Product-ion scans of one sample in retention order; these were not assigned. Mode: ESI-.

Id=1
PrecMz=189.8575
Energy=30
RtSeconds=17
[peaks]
(61.9870, 16.70)
(101.9506, 6.88)
(143.8643, 100.00)
(161.8751, 42.99)
(189.8576, 14.49)

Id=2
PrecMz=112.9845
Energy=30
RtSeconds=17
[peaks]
(70.5051, 100.00)
(73.3739, 86.67)
(82.5465, 90.28)
(85.0979, 94.09)
(95.7677, 87.06)
(109.9546, 94.82)

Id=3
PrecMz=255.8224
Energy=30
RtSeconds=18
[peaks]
(219.8453, 100.00)
(255.8224, 4.98)

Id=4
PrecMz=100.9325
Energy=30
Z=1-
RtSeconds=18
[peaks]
(51.0533, 0.71)
(62.9375, 0.70)
(80.8924, 0.75)
(100.9325, 100.00)

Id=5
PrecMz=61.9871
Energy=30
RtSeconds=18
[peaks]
(61.9871, 100.00)

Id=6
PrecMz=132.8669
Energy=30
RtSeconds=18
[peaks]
(51.1256, 1.43)
(54.3437, 1.73)
(63.4415, 1.58)
(63.4487, 1.63)
(63.4605, 1.44)
(132.8669, 100.00)

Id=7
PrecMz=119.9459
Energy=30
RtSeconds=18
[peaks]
(61.9870, 100.00)

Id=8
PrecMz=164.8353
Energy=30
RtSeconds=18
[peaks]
(57.9740, 1.11)
(117.9278, 1.55)
(121.0283, 5.35)
(164.8357, 100.00)

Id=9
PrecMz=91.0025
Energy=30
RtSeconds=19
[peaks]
(55.2491, 83.69)
(81.1229, 100.00)

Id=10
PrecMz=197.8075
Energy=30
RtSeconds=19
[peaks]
(61.9870, 3.72)
(141.9119, 3.72)
(153.8991, 5.08)
(160.8414, 33.52)
(162.8384, 77.69)
(197.8076, 100.00)

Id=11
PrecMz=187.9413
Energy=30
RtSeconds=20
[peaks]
(61.9871, 16.36)
(99.9247, 8.24)
(115.9198, 4.69)
(116.9273, 4.47)
(141.8672, 100.00)
(159.8779, 46.85)

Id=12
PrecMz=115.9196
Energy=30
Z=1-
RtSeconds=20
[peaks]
(62.9846, 9.29)
(89.0136, 10.10)
(115.9196, 100.00)

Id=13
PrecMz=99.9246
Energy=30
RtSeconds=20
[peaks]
(57.6444, 1.20)
(68.1774, 1.17)
(93.6391, 1.14)
(99.9246, 100.00)

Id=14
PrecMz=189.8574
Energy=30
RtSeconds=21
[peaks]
(61.9871, 21.18)
(101.9510, 6.43)
(143.8643, 100.00)
(161.8749, 43.58)
(189.8576, 16.41)

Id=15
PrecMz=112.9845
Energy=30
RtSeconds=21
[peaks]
(68.5596, 76.51)
(68.9946, 100.00)
(71.8552, 77.88)

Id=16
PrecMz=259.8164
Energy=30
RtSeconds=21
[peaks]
(221.8423, 100.00)
(223.8392, 67.38)
(259.8167, 7.57)

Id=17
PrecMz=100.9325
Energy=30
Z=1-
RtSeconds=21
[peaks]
(99.9247, 51.56)
(100.9031, 0.64)
(100.9324, 100.00)
(100.9592, 1.08)

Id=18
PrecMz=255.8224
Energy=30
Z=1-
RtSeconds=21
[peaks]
(219.8453, 100.00)
(255.8221, 4.36)

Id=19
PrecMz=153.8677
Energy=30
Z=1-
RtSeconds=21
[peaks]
(50.3943, 1.19)
(52.3852, 1.13)
(61.9870, 2.45)
(67.8106, 1.24)
(109.1482, 1.37)
(153.8678, 100.00)

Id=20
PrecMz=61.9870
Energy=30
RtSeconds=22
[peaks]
(61.9870, 100.00)

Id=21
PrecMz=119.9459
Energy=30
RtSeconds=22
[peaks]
(61.9870, 100.00)
(116.9271, 5.11)

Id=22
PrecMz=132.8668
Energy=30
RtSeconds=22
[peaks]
(54.1522, 1.50)
(64.1986, 1.55)
(67.5722, 1.64)
(109.4850, 1.49)
(120.8123, 1.72)
(132.8669, 100.00)

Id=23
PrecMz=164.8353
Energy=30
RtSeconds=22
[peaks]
(53.1449, 1.23)
(60.7435, 1.08)
(117.9273, 1.61)
(121.0285, 9.74)
(164.8357, 100.00)

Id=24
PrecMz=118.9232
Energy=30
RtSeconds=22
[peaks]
(60.2926, 1.17)
(69.0993, 1.27)
(101.9224, 1.51)
(118.9232, 100.00)

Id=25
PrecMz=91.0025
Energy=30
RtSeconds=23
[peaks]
(55.7026, 100.00)
(65.3052, 87.45)

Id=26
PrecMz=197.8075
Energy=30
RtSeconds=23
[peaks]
(153.8989, 4.58)
(160.8414, 34.50)
(162.8383, 98.05)
(197.8075, 100.00)

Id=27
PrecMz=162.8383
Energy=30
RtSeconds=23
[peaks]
(61.9870, 3.72)
(116.9200, 1.14)
(118.9233, 0.59)
(162.8384, 100.00)

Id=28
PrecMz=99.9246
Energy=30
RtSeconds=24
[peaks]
(56.0572, 1.15)
(63.0050, 1.08)
(93.6453, 1.12)
(99.9247, 100.00)

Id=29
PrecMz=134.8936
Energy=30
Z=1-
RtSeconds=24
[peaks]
(50.1277, 1.94)
(103.4302, 1.77)
(107.2770, 1.73)
(134.8936, 100.00)

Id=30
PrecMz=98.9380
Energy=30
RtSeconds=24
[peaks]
(97.9303, 54.98)
(98.9060, 17.09)
(98.9382, 100.00)
(98.9480, 48.90)

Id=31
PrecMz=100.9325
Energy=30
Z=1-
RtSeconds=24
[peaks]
(99.9247, 52.00)
(100.9324, 100.00)

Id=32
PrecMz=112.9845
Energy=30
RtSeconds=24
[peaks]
(55.6281, 50.44)
(56.7400, 50.29)
(68.6075, 57.42)
(68.9945, 100.00)
(105.2598, 53.32)

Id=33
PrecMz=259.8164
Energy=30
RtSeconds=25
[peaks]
(219.1633, 4.13)
(221.8423, 100.00)
(223.8394, 62.35)
(259.8159, 8.76)

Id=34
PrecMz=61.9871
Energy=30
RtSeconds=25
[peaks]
(61.9871, 100.00)

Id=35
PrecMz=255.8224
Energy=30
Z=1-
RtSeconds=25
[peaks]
(219.8454, 100.00)
(255.8225, 4.13)

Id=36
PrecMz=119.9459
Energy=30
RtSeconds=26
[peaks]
(61.9871, 100.00)
(116.9271, 4.42)

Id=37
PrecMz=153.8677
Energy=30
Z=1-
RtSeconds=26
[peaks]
(53.7510, 1.03)
(58.3511, 1.03)
(61.9871, 2.05)
(83.2408, 1.05)
(153.8678, 100.00)

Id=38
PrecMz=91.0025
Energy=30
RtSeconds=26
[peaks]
(88.2166, 100.00)

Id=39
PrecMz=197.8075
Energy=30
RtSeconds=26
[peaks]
(160.8413, 31.67)
(162.8383, 86.04)
(197.8075, 100.00)

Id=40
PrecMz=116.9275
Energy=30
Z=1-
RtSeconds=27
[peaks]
(99.9247, 15.65)
(116.9275, 100.00)

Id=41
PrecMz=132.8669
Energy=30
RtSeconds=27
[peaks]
(50.1403, 1.60)
(50.7019, 1.75)
(62.2648, 1.71)
(62.7908, 1.58)
(71.6167, 1.93)
(77.6501, 1.56)
(77.7050, 1.51)
(78.6184, 1.63)
(79.6167, 1.46)
(80.4096, 1.64)
(81.6660, 1.45)
(132.8668, 100.00)

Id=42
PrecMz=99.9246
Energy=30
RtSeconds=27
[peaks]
(61.0272, 0.74)
(99.9247, 100.00)

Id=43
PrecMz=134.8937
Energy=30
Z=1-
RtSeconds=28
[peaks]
(99.0176, 1.86)
(99.9246, 1.51)
(134.8937, 100.00)

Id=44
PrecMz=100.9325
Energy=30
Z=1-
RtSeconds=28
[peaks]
(99.9247, 45.56)
(100.9324, 100.00)
(100.9594, 1.05)

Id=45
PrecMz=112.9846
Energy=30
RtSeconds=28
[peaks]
(58.2143, 100.00)
(72.5397, 92.97)
(107.4316, 88.04)

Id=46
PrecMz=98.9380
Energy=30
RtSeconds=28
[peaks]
(97.9302, 71.44)
(98.9059, 13.15)
(98.9380, 100.00)
(98.9478, 45.46)

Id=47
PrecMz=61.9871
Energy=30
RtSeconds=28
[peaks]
(61.9871, 100.00)

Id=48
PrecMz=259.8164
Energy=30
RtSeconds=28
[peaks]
(221.8424, 100.00)
(223.8394, 60.60)
(259.8156, 7.97)

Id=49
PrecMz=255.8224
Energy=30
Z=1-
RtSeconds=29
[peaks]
(219.8453, 100.00)
(255.8228, 5.36)

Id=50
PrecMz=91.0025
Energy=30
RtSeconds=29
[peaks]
(52.1640, 87.33)
(55.0018, 83.88)
(56.6488, 90.12)
(58.6430, 90.97)
(83.8479, 100.00)

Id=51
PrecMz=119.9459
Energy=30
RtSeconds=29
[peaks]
(61.9871, 100.00)
(116.9276, 5.76)

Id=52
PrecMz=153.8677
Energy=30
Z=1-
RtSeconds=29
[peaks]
(61.9871, 2.04)
(110.6517, 1.07)
(114.9716, 0.96)
(153.8679, 100.00)

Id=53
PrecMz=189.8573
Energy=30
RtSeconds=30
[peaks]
(61.9872, 22.62)
(101.9507, 10.30)
(143.8645, 100.00)
(145.9411, 6.42)
(161.8750, 41.53)
(189.8580, 14.76)

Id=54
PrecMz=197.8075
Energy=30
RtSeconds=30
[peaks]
(160.8414, 34.16)
(162.8384, 85.30)
(197.8076, 100.00)

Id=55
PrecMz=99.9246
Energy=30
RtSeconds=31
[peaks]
(80.9896, 0.70)
(99.9247, 100.00)

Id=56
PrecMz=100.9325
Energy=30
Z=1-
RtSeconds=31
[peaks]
(99.9247, 49.68)
(100.9324, 100.00)
(100.9596, 0.84)

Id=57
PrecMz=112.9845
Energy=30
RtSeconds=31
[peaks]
(63.3933, 100.00)
(63.7352, 90.92)

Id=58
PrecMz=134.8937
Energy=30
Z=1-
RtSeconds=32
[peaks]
(72.7304, 1.38)
(77.1200, 1.12)
(123.3570, 1.35)
(128.5154, 1.24)
(134.8937, 100.00)

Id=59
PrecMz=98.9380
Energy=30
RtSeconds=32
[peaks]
(97.9304, 57.86)
(98.9060, 12.54)
(98.9379, 100.00)
(98.9480, 23.55)

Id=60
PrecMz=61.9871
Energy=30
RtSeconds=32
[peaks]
(61.9870, 100.00)

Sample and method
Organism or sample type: Arabidopsis thaliana
MS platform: Thermo Q Exactive HF hybrid Orbitrap
Sample: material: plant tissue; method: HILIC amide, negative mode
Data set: Arabidopsis Nit1 knockout metabolomics
Accession: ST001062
